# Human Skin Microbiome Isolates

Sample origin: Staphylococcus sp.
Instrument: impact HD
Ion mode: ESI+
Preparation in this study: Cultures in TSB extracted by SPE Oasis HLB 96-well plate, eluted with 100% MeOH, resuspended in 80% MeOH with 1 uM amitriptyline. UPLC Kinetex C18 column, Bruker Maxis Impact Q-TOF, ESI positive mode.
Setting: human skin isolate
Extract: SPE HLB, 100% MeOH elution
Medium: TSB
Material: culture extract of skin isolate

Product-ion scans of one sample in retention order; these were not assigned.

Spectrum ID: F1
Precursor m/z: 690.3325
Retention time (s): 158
70.0307 | 0.140;
72.0455 | 0.141;
86.0637 | 0.145;
127.0600 | 0.224;
129.0755 | 0.202;
155.0573 | 0.249;
171.0541 | 0.392;
187.0871 | 0.226;
189.0666 | 0.392;
217.0638 | 1.000;
226.0656 | 0.138;
229.1013 | 0.361;
244.0760 | 0.185;
246.1287 | 0.247;
294.1324 | 0.284;
316.1394 | 0.602;
343.1515 | 0.134;
344.1359 | 0.211;
357.1666 | 0.188;
445.1879 | 0.381;
560.2196 | 0.199;
690.3334 | 0.168

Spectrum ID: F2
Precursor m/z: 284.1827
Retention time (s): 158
70.0302 | 0.316;
84.0478 | 0.142;
86.0640 | 0.277;
101.0755 | 0.036;
110.0423 | 0.041;
115.0583 | 0.032;
116.0418 | 0.037;
120.0527 | 0.058;
129.0753 | 0.265;
130.0597 | 0.274;
147.0881 | 0.417;
148.0914 | 0.035;
156.0521 | 0.040;
183.1286 | 0.441;
184.1323 | 0.043;
186.1157 | 0.034;
211.1274 | 0.096;
214.1115 | 0.062;
226.1381 | 0.148;
244.1505 | 1.000;
245.1527 | 0.099

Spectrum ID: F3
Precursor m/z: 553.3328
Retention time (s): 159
70.0302 | 0.058;
130.0235 | 0.043;
147.0520 | 0.217;
169.1115 | 0.033;
183.1287 | 0.166;
211.1260 | 0.249;
212.1291 | 0.039;
227.0857 | 0.067;
244.1134 | 1.000;
245.1165 | 0.147;
310.2009 | 0.037;
343.1877 | 0.032;
553.3318 | 0.097

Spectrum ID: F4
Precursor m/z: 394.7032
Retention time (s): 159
84.0118 | 0.379;
86.0640 | 0.610;
102.0248 | 0.485;
112.0585 | 0.212;
130.0236 | 0.134;
132.0757 | 0.767;
157.0851 | 0.193;
197.1089 | 0.499;
199.0888 | 0.141;
227.0857 | 0.205;
241.0662 | 0.107;
241.1136 | 0.838;
242.1168 | 0.124;
243.1180 | 0.575;
258.1415 | 0.324;
269.1107 | 0.491;
286.1381 | 1.000;
287.1411 | 0.128;
354.2047 | 0.130;
371.2320 | 0.938;
372.2353 | 0.210;
382.2018 | 0.125

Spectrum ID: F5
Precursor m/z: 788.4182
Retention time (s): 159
127.0601 | 0.014;
129.0760 | 0.010;
155.0585 | 0.014;
157.0849 | 0.013;
171.0550 | 0.014;
189.0665 | 0.012;
226.1014 | 0.012;
227.0857 | 0.011;
241.1134 | 0.028;
243.1195 | 0.011;
269.1105 | 0.027;
286.1350 | 0.019;
511.2482 | 0.017;
528.2744 | 0.019;
657.3232 | 0.017;
658.3085 | 0.023;
675.3333 | 0.074;
676.3343 | 0.027;
771.3910 | 0.061;
772.3952 | 0.024;
786.3832 | 0.010;
788.4181 | 1.000

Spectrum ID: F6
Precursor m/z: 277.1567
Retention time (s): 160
70.0300 | 0.753;
71.0339 | 0.071;
72.0463 | 0.055;
84.0118 | 0.200;
86.0642 | 0.382;
98.0294 | 0.100;
115.0583 | 0.109;
120.0535 | 0.112;
126.0293 | 0.058;
130.0236 | 0.513;
147.0524 | 0.356;
151.0988 | 0.056;
169.1114 | 0.428;
183.1282 | 0.878;
184.1319 | 0.074;
197.1089 | 0.186;
211.1257 | 1.000;
212.1282 | 0.120;
227.0852 | 0.233;
244.1126 | 0.348;
245.1162 | 0.054;
264.1924 | 0.108

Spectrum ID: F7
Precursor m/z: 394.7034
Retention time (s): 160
84.0116 | 0.423;
86.0641 | 0.651;
102.0250 | 0.518;
112.0583 | 0.250;
130.0235 | 0.160;
132.0759 | 0.684;
157.0851 | 0.212;
197.1087 | 0.480;
199.0889 | 0.148;
215.1211 | 0.110;
227.0859 | 0.218;
241.1138 | 0.911;
242.1167 | 0.119;
243.1178 | 0.503;
258.1414 | 0.348;
269.1108 | 0.476;
286.1382 | 1.000;
287.1411 | 0.150;
354.2049 | 0.126;
371.2321 | 0.940;
372.2354 | 0.183;
382.2008 | 0.138

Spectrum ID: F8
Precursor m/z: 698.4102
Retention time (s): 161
70.0302 | 0.075;
171.0912 | 0.099;
183.1286 | 0.391;
199.0886 | 0.090;
211.1260 | 0.504;
212.1294 | 0.072;
215.1209 | 0.084;
217.1006 | 0.663;
226.1011 | 0.075;
268.1515 | 0.236;
294.1690 | 0.202;
312.1806 | 1.000;
313.1837 | 0.205;
318.1552 | 0.423;
319.1586 | 0.074;
383.2211 | 0.165;
482.2932 | 0.252;
483.2968 | 0.091;
486.2523 | 0.086;
510.2886 | 0.074;
528.3000 | 0.545;
529.3030 | 0.179

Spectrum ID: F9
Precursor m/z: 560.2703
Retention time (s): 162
70.0305 | 0.082;
120.0532 | 0.143;
141.0773 | 0.254;
169.0751 | 0.393;
170.0780 | 0.047;
217.1160 | 0.072;
245.0977 | 1.000;
246.1010 | 0.150;
298.1430 | 0.040;
316.1542 | 0.087;
392.1736 | 0.094;
560.2693 | 0.096

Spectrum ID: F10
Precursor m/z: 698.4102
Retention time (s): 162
70.0303 | 0.197;
86.0277 | 0.136;
127.0595 | 0.183;
129.0759 | 0.181;
155.0580 | 0.183;
171.0550 | 0.224;
171.0910 | 0.139;
183.1284 | 0.485;
189.0664 | 0.130;
211.1264 | 0.565;
217.1007 | 0.587;
226.1019 | 0.400;
268.1515 | 0.246;
294.1690 | 0.254;
312.1801 | 1.000;
313.1838 | 0.213;
318.1544 | 0.428;
383.2210 | 0.209;
482.2939 | 0.220;
486.2520 | 0.281;
528.3006 | 0.473;
529.3023 | 0.153

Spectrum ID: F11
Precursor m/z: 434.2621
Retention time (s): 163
70.0299 | 0.110;
84.0483 | 0.061;
120.0533 | 0.053;
129.0760 | 0.214;
130.0236 | 0.149;
147.0519 | 0.401;
169.1112 | 0.101;
197.1087 | 0.055;
216.1167 | 0.162;
227.0856 | 0.130;
244.1133 | 1.000;
245.1165 | 0.138;
254.1364 | 0.052;
256.1507 | 0.052;
297.1792 | 0.112;
310.2005 | 0.053;
315.1921 | 0.121;
341.2445 | 0.053;
353.2088 | 0.085;
369.2411 | 0.134;
412.2484 | 0.073;
428.2793 | 0.141

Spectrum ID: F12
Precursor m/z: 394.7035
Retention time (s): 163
70.0297 | 0.360;
84.0123 | 0.339;
84.0479 | 0.297;
86.0641 | 0.912;
102.0244 | 0.449;
110.0422 | 0.196;
120.0536 | 0.403;
129.0758 | 0.510;
130.0242 | 0.270;
132.0747 | 0.507;
136.0500 | 0.179;
157.0840 | 0.212;
169.1117 | 0.165;
197.1081 | 0.349;
227.0857 | 0.290;
240.1190 | 0.191;
241.1129 | 0.790;
243.1181 | 0.333;
258.1413 | 0.355;
269.1101 | 0.350;
286.1377 | 0.840;
371.2322 | 1.000

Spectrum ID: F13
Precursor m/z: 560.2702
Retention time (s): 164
70.0302 | 0.100;
120.0532 | 0.159;
129.0758 | 0.040;
141.0771 | 0.271;
169.0750 | 0.391;
170.0778 | 0.036;
171.0541 | 0.034;
190.1024 | 0.038;
217.1164 | 0.071;
245.0978 | 1.000;
246.1015 | 0.136;
298.1433 | 0.043;
316.1540 | 0.074;
392.1749 | 0.085;
560.2692 | 0.089

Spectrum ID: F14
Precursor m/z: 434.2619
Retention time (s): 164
70.0302 | 0.215;
84.0477 | 0.155;
86.0638 | 0.149;
120.0533 | 0.218;
129.0758 | 0.738;
130.0222 | 0.118;
141.0772 | 0.096;
147.0515 | 0.426;
169.0748 | 0.111;
169.1111 | 0.127;
211.1254 | 0.097;
216.1169 | 0.169;
227.0870 | 0.126;
240.1192 | 0.094;
244.1131 | 1.000;
245.1140 | 0.137;
247.0951 | 0.205;
297.1805 | 0.116;
302.1380 | 0.186;
315.1929 | 0.140;
369.2428 | 0.130;
428.2799 | 0.146

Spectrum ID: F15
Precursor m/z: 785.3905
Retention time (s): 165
70.0302 | 0.469;
86.0273 | 0.320;
115.0590 | 0.260;
120.0542 | 0.311;
127.0595 | 0.657;
129.0758 | 0.486;
143.0563 | 0.324;
155.0580 | 0.781;
171.0547 | 0.847;
186.1042 | 0.309;
189.0672 | 0.590;
201.0878 | 0.319;
226.1026 | 0.472;
229.0867 | 0.479;
244.1131 | 0.380;
286.1280 | 0.349;
342.1756 | 0.252;
351.1591 | 0.251;
416.2058 | 0.281;
417.2101 | 0.498;
597.2710 | 0.304;
785.3900 | 1.000

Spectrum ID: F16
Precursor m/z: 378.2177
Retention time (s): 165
70.0303 | 0.293;
84.0480 | 0.088;
86.0639 | 0.074;
120.0532 | 0.973;
121.0569 | 0.076;
127.0601 | 0.204;
129.0759 | 0.282;
130.0594 | 0.122;
147.0886 | 0.266;
155.0582 | 0.678;
183.1290 | 0.356;
217.1161 | 0.135;
226.1380 | 0.177;
240.1554 | 0.136;
244.1501 | 1.000;
245.1526 | 0.139;
252.1196 | 0.185;
302.1388 | 0.092;
304.6808 | 0.162;
337.2140 | 0.334;
338.2158 | 0.083;
365.2100 | 0.148

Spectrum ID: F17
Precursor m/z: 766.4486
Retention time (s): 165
70.0300 | 0.064;
127.0593 | 0.065;
129.0757 | 0.499;
155.0576 | 0.086;
169.1119 | 0.193;
171.0541 | 0.078;
189.0662 | 0.063;
197.1089 | 0.228;
268.1517 | 0.146;
368.1846 | 0.090;
399.2539 | 0.358;
400.2573 | 0.089;
439.2246 | 0.079;
465.2416 | 0.092;
536.3194 | 0.091;
564.3118 | 0.251;
565.3157 | 0.075;
568.3089 | 0.067;
635.3509 | 0.147;
636.3544 | 0.062;
764.4337 | 0.240;
766.4494 | 1.000

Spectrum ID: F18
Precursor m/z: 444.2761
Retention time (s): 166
70.0302 | 0.107;
84.0117 | 0.102;
84.0487 | 0.089;
86.0645 | 0.309;
89.0395 | 0.176;
110.0428 | 0.187;
116.0426 | 0.143;
120.0532 | 0.101;
127.0600 | 0.174;
129.0751 | 0.232;
132.0762 | 0.089;
136.0505 | 0.079;
155.0586 | 0.322;
166.0282 | 0.314;
172.0868 | 0.093;
183.0554 | 0.488;
183.1288 | 0.068;
184.0599 | 0.085;
197.1077 | 0.106;
200.0841 | 1.000;
201.0872 | 0.105;
245.1716 | 0.109

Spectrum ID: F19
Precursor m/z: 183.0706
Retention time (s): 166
115.0257 | 0.355;
116.0287 | 0.026;
128.0367 | 0.011;
129.0440 | 0.013;
140.0240 | 0.016;
142.0405 | 0.082;
166.0413 | 0.012;
167.0397 | 0.017;
168.0459 | 0.079;
181.0550 | 0.011;
183.0709 | 1.000

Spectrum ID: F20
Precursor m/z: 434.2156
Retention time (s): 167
70.0302 | 0.214;
84.0480 | 0.121;
110.0424 | 0.483;
120.0533 | 0.150;
129.0758 | 0.538;
166.0391 | 0.090;
166.0640 | 0.063;
176.0969 | 0.134;
207.1309 | 0.078;
217.1158 | 0.078;
223.1381 | 0.074;
226.1012 | 0.116;
234.1071 | 0.059;
235.1034 | 0.072;
244.1133 | 0.070;
251.1347 | 0.133;
263.1246 | 1.000;
264.1278 | 0.194;
289.1454 | 0.082;
337.1414 | 0.087;
355.1526 | 0.097;
434.2164 | 0.152

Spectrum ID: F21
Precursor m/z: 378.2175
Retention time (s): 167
70.0301 | 0.237;
84.0480 | 0.130;
110.0429 | 0.078;
120.0532 | 1.000;
121.0568 | 0.091;
127.0592 | 0.169;
129.0765 | 0.339;
130.0602 | 0.085;
136.0496 | 0.095;
147.0883 | 0.181;
155.0577 | 0.543;
183.1287 | 0.284;
217.1145 | 0.079;
226.1380 | 0.231;
240.1554 | 0.130;
244.1499 | 0.738;
245.1532 | 0.091;
252.1193 | 0.132;
304.6796 | 0.168;
337.2144 | 0.334;
338.2166 | 0.072;
365.2089 | 0.138

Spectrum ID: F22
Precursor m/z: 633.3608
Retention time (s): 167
70.0302 | 0.149;
86.0640 | 0.163;
120.0529 | 0.095;
129.0756 | 0.184;
130.0230 | 0.111;
136.0500 | 0.210;
147.0521 | 0.614;
155.0582 | 0.114;
169.1119 | 0.129;
171.0546 | 0.119;
183.1286 | 1.000;
184.1320 | 0.101;
189.0672 | 0.130;
197.1087 | 0.122;
211.1260 | 0.551;
212.1274 | 0.082;
245.0986 | 0.124;
249.1444 | 0.219;
260.1463 | 0.334;
277.1418 | 0.105;
357.2041 | 0.964;
358.2071 | 0.225

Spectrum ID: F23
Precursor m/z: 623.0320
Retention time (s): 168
129.0760 | 0.062;
155.0572 | 0.045;
156.1152 | 0.054;
171.0550 | 0.059;
189.0670 | 0.058;
244.1135 | 0.085;
269.9216 | 0.045;
289.9300 | 0.059;
331.9436 | 0.110;
351.9498 | 0.086;
353.9474 | 0.043;
393.9641 | 0.200;
413.9697 | 0.115;
415.9665 | 0.127;
455.9828 | 0.183;
457.9802 | 0.053;
475.9899 | 0.209;
477.9849 | 0.406;
540.0039 | 1.000;
541.0058 | 0.092;
558.0147 | 0.317;
623.0313 | 0.985

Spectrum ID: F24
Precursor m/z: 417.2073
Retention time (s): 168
70.0298 | 0.223;
84.0484 | 0.107;
86.0274 | 0.091;
86.0645 | 0.166;
110.0420 | 0.099;
116.0425 | 0.098;
120.0533 | 0.342;
127.0598 | 1.000;
128.0641 | 0.072;
129.0758 | 0.256;
143.0565 | 0.076;
143.0935 | 0.041;
155.0576 | 0.897;
156.0601 | 0.071;
171.0547 | 0.081;
201.1051 | 0.044;
211.1238 | 0.043;
217.1172 | 0.067;
226.1015 | 0.048;
263.1248 | 0.061;
274.1397 | 0.041;
302.1584 | 0.156

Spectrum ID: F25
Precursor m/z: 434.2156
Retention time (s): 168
70.0302 | 0.257;
84.0483 | 0.162;
110.0422 | 0.520;
120.0534 | 0.193;
129.0759 | 0.536;
166.0388 | 0.106;
166.0632 | 0.077;
169.0752 | 0.068;
176.0968 | 0.125;
207.1313 | 0.076;
217.1149 | 0.096;
223.1382 | 0.074;
226.1009 | 0.127;
234.1075 | 0.068;
235.1024 | 0.080;
244.1123 | 0.071;
251.1349 | 0.132;
263.1247 | 1.000;
264.1275 | 0.200;
351.2415 | 0.083;
355.1525 | 0.124;
434.2181 | 0.118

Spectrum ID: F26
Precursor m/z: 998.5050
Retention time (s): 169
229.0838 | 0.058;
240.1191 | 0.024;
342.1738 | 0.048;
369.1684 | 0.035;
399.1992 | 0.024;
402.2272 | 0.029;
498.2709 | 0.034;
521.2687 | 0.034;
597.2708 | 0.096;
598.2723 | 0.030;
630.3287 | 0.141;
631.3325 | 0.045;
682.3608 | 0.038;
710.3570 | 0.179;
711.3586 | 0.062;
712.3600 | 0.023;
767.3807 | 0.036;
866.4489 | 0.111;
867.4519 | 0.056;
981.4800 | 0.059;
982.4806 | 0.029;
998.5043 | 1.000

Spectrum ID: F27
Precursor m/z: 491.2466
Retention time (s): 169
70.0301 | 0.376;
84.0479 | 0.124;
116.0426 | 0.399;
120.0536 | 0.151;
129.0755 | 0.188;
136.0499 | 0.353;
166.0636 | 0.088;
169.1115 | 0.175;
181.0765 | 0.136;
183.1284 | 0.389;
197.1086 | 0.124;
201.1044 | 0.189;
211.1257 | 0.302;
217.1154 | 0.111;
226.1378 | 0.117;
227.0855 | 0.142;
233.1116 | 0.313;
245.1129 | 0.196;
261.1091 | 0.195;
263.1243 | 1.000;
264.1279 | 0.186;
279.1209 | 0.120

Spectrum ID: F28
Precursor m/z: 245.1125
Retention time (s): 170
70.0301 | 0.126;
98.0288 | 0.058;
103.0241 | 0.071;
120.0531 | 0.541;
121.0559 | 0.044;
125.0432 | 0.031;
126.0521 | 0.044;
131.0220 | 0.031;
148.0509 | 0.038;
153.0420 | 0.107;
154.0500 | 1.000;
155.0532 | 0.056;
172.0897 | 0.194;
217.1157 | 0.077;
245.1119 | 0.091

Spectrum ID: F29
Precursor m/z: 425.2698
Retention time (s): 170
70.0300 | 0.317;
86.0640 | 0.148;
116.0427 | 0.261;
120.0527 | 0.089;
126.0280 | 0.065;
129.0762 | 0.088;
155.0581 | 0.182;
169.1116 | 0.962;
170.1149 | 0.126;
183.1282 | 0.838;
184.1316 | 0.112;
197.1087 | 0.457;
198.1118 | 0.070;
211.1258 | 1.000;
212.1293 | 0.157;
215.1210 | 0.295;
217.1159 | 0.108;
244.1494 | 0.085;
310.2010 | 0.152;
312.1802 | 0.082;
337.2143 | 0.081;
425.2695 | 0.068

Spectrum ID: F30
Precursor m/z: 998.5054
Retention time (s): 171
70.0304 | 0.057;
129.0755 | 0.069;
155.0593 | 0.111;
171.0550 | 0.153;
189.0665 | 0.173;
229.0823 | 0.070;
244.1148 | 0.073;
268.1123 | 0.068;
286.1266 | 0.076;
314.1609 | 0.092;
342.1736 | 0.066;
474.2018 | 0.084;
597.2684 | 0.093;
630.3267 | 0.102;
684.3478 | 0.102;
710.3547 | 0.222;
711.3616 | 0.086;
866.4489 | 0.125;
867.4479 | 0.081;
981.4697 | 0.076;
996.4508 | 0.057;
998.5045 | 1.000
